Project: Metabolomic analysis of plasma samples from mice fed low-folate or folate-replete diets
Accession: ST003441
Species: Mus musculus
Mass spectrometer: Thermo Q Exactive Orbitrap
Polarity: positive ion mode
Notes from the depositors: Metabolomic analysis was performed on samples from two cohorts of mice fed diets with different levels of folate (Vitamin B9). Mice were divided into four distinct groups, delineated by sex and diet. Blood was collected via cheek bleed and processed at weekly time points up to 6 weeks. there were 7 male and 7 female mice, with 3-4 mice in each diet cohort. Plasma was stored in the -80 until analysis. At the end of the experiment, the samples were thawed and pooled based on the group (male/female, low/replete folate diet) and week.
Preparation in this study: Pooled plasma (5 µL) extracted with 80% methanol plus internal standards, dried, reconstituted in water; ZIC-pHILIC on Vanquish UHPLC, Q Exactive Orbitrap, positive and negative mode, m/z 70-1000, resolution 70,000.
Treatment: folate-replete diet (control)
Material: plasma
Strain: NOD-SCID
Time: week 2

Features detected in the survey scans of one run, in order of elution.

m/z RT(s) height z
139.050 508 5.8e5 -
989.145 508 2.8e5 -
874.812 509 3.5e5 -
188.103 509 3.3e5 -
126.091 509 1.8e5 -
873.928 509 1.7e5 -
107.083 509 1.5e5 -
90.055 510 7.3e5 -
203.015 510 4.9e5 -
203.103 510 3.9e5 -
181.033 510 3.2e5 -
803.290 510 2.8e5 -
127.050 510 2.2e5 -
245.113 510 2.1e5 -
676.127 510 2.0e5 -
732.552 510 1.6e5 -
708.373 511 4.4e5 -
262.128 511 4.1e5 -
230.102 511 2.7e5 -
744.775 511 2.1e5 -
193.134 511 1.6e5 -
836.545 511 1.5e5 -
864.577 511 1.4e5 -
132.066 513 4.7e5 -
317.174 513 3.8e5 -
205.118 513 1.9e5 -
683.405 513 1.7e5 -
134.081 514 6.6e5 -
87.399 514 3.3e5 -
219.027 514 2.6e5 -
136.087 514 2.4e5 -
750.391 514 2.3e5 -
744.680 515 3.7e5 -
782.009 515 3.4e5 -
787.663 515 2.9e5 -
853.306 515 2.4e5 -
222.085 515 2.3e5 -
385.003 515 1.8e5 -
126.895 515 1.8e5 -
782.730 515 1.4e5 -
125.090 515 1.3e5 -
190.108 515 1.2e5 -
163.060 516 7.8e5 -
743.591 516 4.7e5 -
154.098 516 4.5e5 -
247.140 516 3.2e5 -
182.093 516 2.2e5 -
681.768 516 2.1e5 -
750.440 516 1.8e5 -
124.897 516 1.8e5 -
833.161 516 1.6e5 -
763.593 516 1.6e5 -
829.489 516 1.4e5 -
391.960 516 1.2e5 -
212.087 517 8.5e5 -
826.159 517 4.0e5 -
882.110 517 4.0e5 -
295.129 517 3.6e5 -
212.012 517 3.4e5 -
844.311 517 2.6e5 -
874.693 517 2.3e5 -
313.983 518 4.6e5 -
681.994 518 2.6e5 -
322.106 518 2.5e5 -
80.948 518 2.2e5 -
988.477 518 2.0e5 -
169.036 518 1.8e5 -
380.048 520 1.0e6 -
248.113 520 3.1e5 -
212.175 520 2.8e5 -
750.489 520 2.6e5 -
379.051 520 2.6e5 -
783.627 520 2.1e5 -
910.330 520 1.8e5 -
398.058 521 2.0e5 -
716.193 521 1.9e5 -
759.301 521 1.2e5 -
264.108 522 2.0e5 -
490.120 523 6.2e5 -
787.763 523 2.5e5 -
750.144 523 2.5e5 -
290.269 523 1.3e5 -
340.047 524 1.1e6 -
715.062 524 1.0e6 -
448.051 524 6.5e5 -
709.071 524 5.9e5 -
285.047 524 4.9e5 -
342.044 524 4.2e5 -
442.059 524 3.8e5 -
750.196 524 3.3e5 -
489.124 524 3.1e5 -
114.055 524 2.1e5 -
874.634 524 2.1e5 -
822.749 524 2.1e5 -
495.061 524 1.7e5 -
284.060 524 1.5e5 -
446.053 525 1.0e6 -
499.057 525 8.8e5 -
444.056 525 7.7e5 -
336.053 525 6.8e5 -
497.059 525 6.4e5 -
717.060 525 6.3e5 -
501.054 525 6.0e5 -
179.041 525 4.2e5 -
391.053 525 3.7e5 -
393.050 525 3.5e5 -
283.050 525 3.1e5 -
287.044 525 2.9e5 -
315.088 525 2.4e5 -
450.047 525 2.3e5 -
395.047 525 1.9e5 -
181.038 525 1.7e5 -
191.103 527 9.6e5 -
127.039 527 6.3e5 -
97.028 527 4.6e5 -
750.093 527 4.0e5 -
234.097 527 3.9e5 -
719.056 527 3.2e5 -
822.961 528 7.1e5 -
494.079 528 5.9e5 -
144.066 528 5.8e5 -
323.000 528 5.4e5 -
230.113 528 4.4e5 -
274.091 528 4.1e5 -
333.098 528 4.0e5 -
130.050 528 3.8e5 -
84.508 528 3.4e5 -
714.278 528 3.2e5 -
893.290 528 2.9e5 -
84.396 528 2.1e5 -
495.076 529 8.3e5 -
873.133 529 7.0e5 -
213.094 529 6.7e5 -
383.115 529 6.2e5 -
219.134 529 5.1e5 -
87.399 529 4.8e5 -
304.100 529 4.5e5 -
84.285 529 4.2e5 -
218.150 529 4.1e5 -
124.073 529 2.9e5 -
84.044 530 8.9e5 -
308.114 530 8.8e5 -
156.069 530 8.7e5 -
406.079 530 6.8e5 -
487.181 530 6.6e5 -
152.128 530 2.9e5 -
787.812 531 6.7e5 -
749.990 531 6.0e5 -
385.003 531 5.0e5 -
95.060 532 1.0e6 -
823.012 532 8.7e5 -
259.025 532 6.4e5 -
98.984 532 5.7e5 -
781.198 532 4.2e5 -
86.096 532 4.2e5 -
121.063 532 2.8e5 -
258.217 533 9.1e5 -
117.076 533 7.1e5 -
781.860 533 4.3e5 -
258.221 535 1.0e6 -
361.087 535 7.6e5 -
743.639 535 7.3e5 -
132.092 535 5.6e5 -
269.095 535 3.6e5 -
71.073 535 3.1e5 -
83.060 536 1.0e6 -
781.712 536 8.2e5 -
970.477 536 7.9e5 -
781.762 536 6.7e5 -
156.025 536 6.5e5 -
93.045 536 5.7e5 -
284.106 537 9.9e5 -
873.423 537 9.6e5 -
82.052 537 4.9e5 -
170.096 537 3.7e5 -
445.163 538 8.4e5 -
221.018 538 6.1e5 -
968.584 538 4.7e5 -
111.055 538 4.7e5 -
893.431 539 9.2e5 -
87.079 539 7.9e5 -
873.134 539 7.7e5 2
72.055 539 7.2e5 -
968.695 539 6.2e5 -
447.162 539 5.7e5 -
367.164 539 5.3e5 -
115.050 539 4.7e5 -
135.096 539 4.5e5 -
156.086 539 4.4e5 -
327.140 539 3.1e5 -
318.129 540 9.9e5 -
132.060 540 8.3e5 -
715.858 540 4.7e5 -
744.631 542 1.0e6 -
829.172 542 6.0e5 -
714.280 543 9.8e5 -
781.862 543 9.2e5 -
872.992 543 6.2e5 -
788.014 543 4.6e5 -
114.055 543 4.3e5 -
156.082 544 8.4e5 -
829.014 544 8.1e5 -
873.565 544 7.7e5 -
853.556 544 6.8e5 -
744.538 544 5.3e5 -
751.297 544 5.3e5 -
252.078 545 7.7e5 -
822.856 545 7.5e5 -
385.003 545 4.6e5 -
469.079 546 1.0e6 -
186.106 546 9.6e5 -
156.071 546 8.7e5 -
835.602 546 7.9e5 -
708.228 546 5.5e5 -
162.076 546 5.3e5 -
457.171 546 3.9e5 -
383.115 547 7.6e5 -
219.027 547 6.2e5 -
750.196 547 5.6e5 -
744.919 547 4.8e5 -
318.165 547 4.5e5 -
829.384 547 4.3e5 -
704.577 547 4.2e5 -
213.094 547 3.7e5 -
759.211 548 7.8e5 -
968.473 548 6.9e5 -
212.105 548 4.7e5 -
734.568 548 4.6e5 -
494.079 548 4.1e5 -
84.284 548 3.9e5 -
675.137 548 3.4e5 -
233.113 548 3.4e5 -
579.151 548 3.3e5 -
284.172 548 3.2e5 -
84.508 548 2.8e5 -
714.374 548 2.6e5 -
247.129 550 7.2e5 -
750.296 550 4.9e5 -
228.098 550 4.4e5 -
487.089 550 4.0e5 -
221.063 550 3.8e5 -
143.019 550 2.6e5 -
758.215 550 2.6e5 -
853.434 550 2.5e5 -
276.196 550 2.4e5 -
495.075 551 8.7e5 -
750.394 551 8.3e5 -
249.144 551 8.1e5 -
323.000 551 5.6e5 -
323.095 551 4.9e5 -
85.028 551 4.0e5 -
970.254 551 3.5e5 -
419.080 551 3.1e5 -
743.490 551 2.9e5 -
787.914 551 2.4e5 -
163.060 551 2.3e5 -
406.079 552 5.7e5 -
836.608 552 4.7e5 -
87.399 552 4.1e5 -
813.682 552 3.5e5 -
335.094 552 3.1e5 -
333.098 552 2.5e5 -
823.013 553 5.7e5 -
144.066 553 5.6e5 -
302.134 553 5.2e5 -
814.626 553 4.8e5 -
147.069 554 9.6e5 -
970.808 554 5.2e5 -
832.582 554 3.0e5 -
132.102 555 1.0e6 -
357.107 555 8.0e5 -
130.042 555 6.7e5 -
161.092 555 4.1e5 -
893.004 555 3.4e5 -
331.111 557 7.5e5 -
750.489 557 5.4e5 -
315.115 557 5.3e5 -
154.100 557 5.0e5 -
286.151 557 4.8e5 -
781.611 557 4.8e5 -
168.069 557 2.9e5 -
225.123 558 2.5e5 -
420.319 558 2.5e5 -
130.012 559 8.7e5 -
147.031 559 7.7e5 -
315.127 559 5.4e5 -
750.297 559 4.8e5 -
177.123 559 4.4e5 -
194.118 559 3.7e5 -
110.027 560 6.1e5 -
744.535 560 5.2e5 -
873.564 560 2.9e5 -
80.049 560 2.7e5 -
358.164 561 9.3e5 -
112.087 561 8.3e5 -
970.476 561 6.6e5 -
781.814 561 4.4e5 -
970.587 561 4.2e5 -
716.285 561 4.0e5 -
420.015 561 3.5e5 -
85.052 561 3.1e5 -
750.344 562 9.0e5 -
293.145 562 8.5e5 -
173.092 562 7.4e5 -
225.054 562 4.7e5 -
853.620 562 4.1e5 -
152.128 562 3.2e5 -
103.955 562 3.2e5 -
162.112 562 2.4e5 -
762.243 564 8.0e5 1
130.040 564 3.8e5 -
681.812 564 3.0e5 -
130.010 565 1.0e6 -
147.028 565 8.8e5 -
522.120 565 6.0e5 -
682.087 565 2.5e5 -
325.113 567 3.8e5 -
167.049 568 7.0e5 -
108.011 568 5.4e5 -
145.050 568 3.6e5 -
168.069 568 3.5e5 -
795.057 568 3.2e5 -
189.113 568 2.3e5 -
523.048 569 8.7e5 -
501.066 569 6.2e5 -
338.155 569 4.5e5 -
744.586 569 4.5e5 -
708.325 569 3.2e5 -
369.351 569 2.7e5 -
376.051 569 2.7e5 -
202.180 569 2.4e5 -
163.060 569 2.3e5 -
732.552 569 2.1e5 -
360.150 570 9.8e5 -
87.055 570 6.5e5 -
152.047 570 3.1e5 -
626.079 570 2.9e5 -
116.034 570 2.6e5 -
126.017 570 2.3e5 -
126.103 572 9.2e5 -
219.134 572 4.5e5 -
484.106 572 2.3e5 -
248.170 572 1.9e5 -
398.033 573 7.8e5 -
381.079 573 4.2e5 -
273.018 573 3.5e5 -
84.285 573 2.5e5 -
212.176 573 2.4e5 -
268.103 573 2.3e5 -
744.871 573 2.2e5 -
329.005 573 2.2e5 -
212.081 573 2.0e5 -
853.370 573 1.9e5 -
139.050 573 1.5e5 -
398.020 573 1.5e5 -
156.070 573 1.4e5 -
158.081 573 1.3e5 -
576.193 574 3.7e5 -
872.992 574 2.8e5 -
822.801 574 2.7e5 -
800.615 574 1.9e5 -
257.150 574 1.5e5 -
136.022 574 1.4e5 -
313.176 574 1.3e5 -
104.071 575 9.4e5 -
295.095 575 7.3e5 -
781.962 575 3.1e5 -
433.331 575 2.8e5 -
288.119 575 2.7e5 -
234.145 575 2.7e5 -
307.026 575 2.7e5 -
970.364 575 2.5e5 -
259.025 575 2.1e5 -
715.711 575 1.9e5 -
168.138 575 1.8e5 -
169.986 576 1.0e6 -
212.085 576 5.6e5 -
226.116 576 4.8e5 -
242.125 576 4.2e5 -
86.060 576 2.6e5 -
100.076 576 2.1e5 -
716.194 576 2.0e5 -
316.982 576 1.8e5 -
385.003 576 1.5e5 -
125.090 576 1.4e5 -
212.014 578 2.1e5 -
203.114 578 1.9e5 -
87.044 578 1.8e5 -
142.086 578 1.4e5 -
652.300 579 2.3e5 -
793.535 579 2.3e5 -
213.122 579 2.1e5 -
405.199 579 1.9e5 -
155.107 580 3.0e5 -
750.248 580 2.6e5 -
750.142 580 2.5e5 -
744.631 580 2.5e5 -
168.044 580 2.3e5 -
144.066 580 2.1e5 -
172.060 580 1.9e5 -
